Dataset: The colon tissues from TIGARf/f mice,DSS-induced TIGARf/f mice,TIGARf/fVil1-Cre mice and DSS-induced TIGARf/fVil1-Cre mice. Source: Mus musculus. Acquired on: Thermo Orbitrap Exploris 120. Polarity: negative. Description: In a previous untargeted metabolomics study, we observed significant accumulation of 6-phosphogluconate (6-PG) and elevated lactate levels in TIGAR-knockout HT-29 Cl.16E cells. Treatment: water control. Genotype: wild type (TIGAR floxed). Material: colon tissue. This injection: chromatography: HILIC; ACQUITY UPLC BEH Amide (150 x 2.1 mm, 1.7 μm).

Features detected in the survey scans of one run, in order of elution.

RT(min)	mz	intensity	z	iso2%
3.29	740.5237	6.4e5	1	-
3.29	217.8782	4.6e5	-	-
3.29	144.8664	4.5e5	-	-
3.29	349.0252	4.4e5	-	-
3.29	220.9766	3.6e5	-	-
3.29	80.9652	2.8e5	-	-
3.29	476.2783	2.3e5	1	-
3.29	403.0106	2.1e5	-	-
3.29	222.8743	2.0e5	-	-
3.29	219.8754	1.9e5	-	-
3.29	222.9738	1.3e5	-	-
3.29	824.5416	1.2e5	-	-
3.29	79.9573	1.2e5	-	-
3.30	744.5549	9.1e5	1	12
3.30	244.8970	7.1e5	-	-
3.30	323.9821	1.5e5	-	-
3.30	291.8892	1.2e5	-	-
3.30	194.9557	3.2e5	-	-
3.30	206.9746	2.2e5	-	-
3.30	173.8820	1.7e5	-	-
3.30	241.8023	1.3e5	-	-
3.31	463.0119	1.5e5	-	-
3.31	192.8563	3.8e5	-	-
3.31	182.9301	1.5e5	-	-
3.32	716.5235	5.8e5	1	-
3.32	714.5080	4.7e5	1	-
3.33	119.9470	8.0e5	-	-
3.33	301.9807	2.8e5	-	-
3.33	168.9143	1.5e5	-	-
3.33	757.5506	1.3e5	1	-
3.34	167.8368	1.7e5	-	-
3.34	268.9108	1.4e5	-	-
3.35	222.9522	7.3e5	-	-
3.35	195.9333	4.5e5	-	-
3.35	176.9811	2.1e5	-	-
3.35	170.9969	1.5e5	-	-
3.35	196.0113	1.3e5	-	-
3.35	164.8395	1.2e5	-	-
3.35	202.0724	1.2e5	-	-
3.35	266.9153	3.4e5	-	-
3.35	189.8615	3.3e5	-	-
3.35	132.8679	2.8e5	-	-
3.36	121.9441	2.7e5	-	-
3.36	92.9280	2.4e5	-	-
3.36	198.9080	2.4e5	-	-
3.36	127.9990	1.8e5	-	-
3.36	197.9302	1.8e5	-	-
3.37	231.9436	1.9e5	-	-
3.37	193.8542	1.1e5	-	-
3.38	274.9617	1.5e5	-	-
3.38	200.9047	1.2e5	-	-
3.39	162.8425	1.3e5	-	-
3.39	94.9251	1.7e5	-	-
3.39	179.9557	1.2e5	-	-
3.40	112.9856	4.5e5	-	-
3.40	140.9864	1.2e5	-	-
3.41	132.8678	3.2e5	-	-
3.43	191.8581	2.4e5	-	-
3.43	132.8679	3.3e5	-	-
3.43	169.0983	1.4e5	-	-
3.48	245.9867	3.4e5	1	-
3.48	161.0092	3.3e5	-	-
3.48	117.0192	2.6e5	-	-
3.48	112.9856	4.4e5	-	-
3.48	89.0244	4.4e5	-	-
3.48	201.9970	1.7e5	-	-
3.48	555.2729	1.2e5	1	-
3.50	218.7784	1.7e5	-	-
3.50	120.0316	3.7e5	-	-
3.51	119.9470	4.0e5	-	-
3.52	226.0721	2.6e5	1	-
3.53	129.0558	3.1e5	1	-
3.53	154.0510	2.3e5	1	-
3.53	287.0967	2.6e5	-	-
3.53	124.0404	1.8e5	-	-
3.53	305.1072	1.6e5	-	-
3.54	216.7806	3.2e5	-	-
3.55	112.9856	4.7e5	-	-
3.55	408.1144	1.2e5	-	-
3.55	130.9986	1.1e5	-	-
3.56	115.0401	1.2e5	-	-
3.56	214.7832	3.5e5	-	-
3.58	212.7858	1.9e5	-	-
3.58	303.2330	1.9e5	1	-
3.59	369.2273	1.7e5	-	-
3.60	281.2486	4.2e5	1	-
3.61	93.0207	2.3e5	-	-
3.61	191.0826	1.2e5	-	-
3.62	871.6903	2.2e5	1	20
3.62	279.2329	1.7e5	1	-
3.62	556.3042	1.5e5	1	-
3.63	428.0865	3.2e5	-	-
3.63	223.7983	1.2e5	-	-
3.63	789.6126	2.3e5	1	16
3.63	123.9021	2.1e5	-	-
3.63	242.2127	1.2e5	-	-
3.64	552.2730	3.2e5	1	-
3.65	116.9286	2.5e5	-	-
3.66	528.2731	9.9e5	1	-
3.66	120.0316	3.9e5	-	-
3.66	744.5662	1.9e5	1	-
3.66	530.2889	1.4e5	1	-
3.66	759.5658	2.6e5	1	-
3.66	450.2858	1.6e5	1	-
3.66	764.5549	1.5e5	1	-
3.66	253.2172	1.4e5	1	-
3.67	506.2887	5.7e5	1	5
3.67	72.0091	1.1e5	-	-
3.67	467.3012	7.3e5	1	6
3.67	747.5658	1.4e5	1	-
3.68	163.8403	4.5e5	-	-
3.69	733.5496	1.3e5	-	-
3.69	483.2726	2.2e5	1	-
3.70	176.8260	8.7e5	-	-
3.70	165.8374	4.4e5	-	-
3.70	227.2016	2.2e5	1	-
3.70	175.8284	2.0e5	-	-
3.70	111.0200	1.9e5	-	-
3.71	112.0516	1.5e5	-	-
3.72	306.0580	6.9e5	1	-
3.72	200.0565	4.7e5	1	-
3.72	325.0653	1.9e5	-	-
3.72	110.0248	1.6e5	-	-
3.72	111.0200	2.4e5	-	-
3.74	134.0472	5.6e5	-	-
3.74	266.0895	5.4e5	1	-
3.74	302.0661	3.4e5	1	35
3.74	326.1107	2.6e5	1	-
3.75	112.0517	8.2e5	1	-
3.75	87.0087	2.6e5	-	-
3.75	81.9468	2.0e5	-	-
3.76	112.9856	7.2e5	-	-
3.76	136.8631	2.5e5	-	-
3.76	169.8341	8.4e5	-	-
3.76	171.8310	2.8e5	-	-
3.77	167.8370	6.8e5	-	-
3.77	822.4955	1.2e5	-	-
3.77	82.3890	7.8e5	-	-
3.77	602.3461	4.1e5	1	-
3.77	678.4999	1.4e5	-	-
3.78	81.9471	7.2e5	-	-
3.78	82.0586	2.7e5	-	-
3.78	94.9808	2.4e5	-	-
3.78	723.5024	2.4e5	1	-
3.78	565.3623	2.2e5	1	-
3.78	795.4322	1.6e5	-	-
3.78	79.3869	6.2e5	-	-
3.78	79.4973	4.2e5	-	-
3.78	825.4701	2.5e5	1	-
3.78	604.3618	1.5e5	-	-
3.78	763.5086	1.4e5	1	-
3.78	585.3528	1.2e5	-	-
3.78	801.4804	9.1e5	1	19
3.78	82.3891	8.6e5	-	-
3.78	677.4953	3.9e5	-	-
3.78	757.4224	2.4e5	1	103
3.78	819.5226	2.2e5	1	-
3.78	82.5005	1.8e5	-	-
3.78	798.4500	1.8e5	1	53
3.78	79.6088	1.7e5	-	-
3.78	791.4897	1.2e5	-	-
3.79	112.9856	6.8e5	-	-
3.79	538.3514	4.2e5	1	-
3.79	93.0207	2.8e5	-	-
3.79	203.0872	1.8e5	-	-
3.79	580.3621	6.3e5	1	-
3.79	428.0864	2.8e5	-	-
3.79	315.0023	1.4e5	-	-
3.80	813.5353	3.1e5	1	-
3.80	293.0517	2.6e5	-	-
3.80	92.0254	2.0e5	-	-
3.80	217.0340	1.9e5	-	-
3.80	232.9992	1.7e5	-	-
3.80	136.0284	1.2e5	-	-
3.80	250.9717	1.1e5	-	-
3.81	220.0088	5.0e5	-	-
3.81	119.9470	4.4e5	-	-
3.81	192.9899	1.9e5	-	-
3.81	293.0205	1.7e5	-	-
3.81	92.9280	1.2e5	-	-
3.81	207.9534	1.9e5	-	-
3.81	610.4090	1.8e5	1	-
3.82	136.8917	1.8e5	-	-
3.82	578.3464	6.9e5	1	-
3.82	101.0244	1.4e5	-	-
3.83	405.2642	5.1e5	1	-
3.83	608.3935	2.6e5	1	-
3.83	480.3092	2.1e5	-	-
3.83	530.3019	1.6e5	1	27
3.84	537.3309	4.0e5	1	-
3.84	557.3210	2.2e5	-	-
3.84	626.3464	2.1e5	1	-
3.84	214.7831	1.9e5	-	-
3.84	596.3934	1.9e5	-	-
3.84	216.7806	1.6e5	-	-
3.84	636.3492	1.5e5	1	-
3.85	606.3776	1.6e5	1	-
3.85	116.9285	2.8e5	-	-
3.85	743.5014	1.6e5	-	-
3.86	602.3463	8.2e5	1	-
